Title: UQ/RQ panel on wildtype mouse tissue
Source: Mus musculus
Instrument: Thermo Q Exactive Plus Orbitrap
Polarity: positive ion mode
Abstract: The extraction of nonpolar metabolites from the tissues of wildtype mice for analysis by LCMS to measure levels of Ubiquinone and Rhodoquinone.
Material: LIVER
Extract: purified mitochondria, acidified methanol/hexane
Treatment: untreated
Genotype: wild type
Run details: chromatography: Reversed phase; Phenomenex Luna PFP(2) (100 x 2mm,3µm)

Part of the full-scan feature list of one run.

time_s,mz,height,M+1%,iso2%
299,678.6,2.4e4,-,-
299,697.6,1.9e4,-,-
299,846.7,1.7e4,-,-
299,671.6,9.0e4,-,-
299,654.6,4.9e4,36,-
299,731.6,3.1e4,-,-
299,797.1,1.6e4,-,-
300,633.1,1.0e5,36,25
300,652.6,8.8e4,42,-
300,794.7,5.8e4,48,-
300,651.6,3.2e4,-,-
300,990.8,3.2e4,88,-
300,665.7,2.1e4,-,-
300,683.6,2.0e4,-,-
300,655.5,1.9e4,-,-
300,832.7,1.9e4,-,-
300,737.7,1.8e4,-,-
300,751.7,1.3e4,-,-
301,642.6,6.4e4,43,-
301,621.5,4.7e4,-,-
301,876.8,3.9e4,-,-
301,826.7,3.5e4,-,-
301,706.7,3.1e4,56,-
301,800.6,2.3e4,-,-
301,755.6,2.1e4,-,-
301,739.7,1.8e4,-,-
301,711.6,1.7e4,50,-
301,871.4,1.3e4,-,-
301,820.7,7.0e4,46,-
301,746.6,6.8e4,-,-
301,687.6,5.3e4,-,-
301,761.6,5.2e4,-,-
301,727.6,5.0e4,-,-
301,703.5,3.5e4,-,-
301,826.2,2.6e4,-,-
301,845.7,1.7e4,-,-
302,743.5,9.0e4,-,-
302,674.6,7.0e4,55,30
302,872.4,1.4e4,83,-
302,751.6,9.8e4,-,-
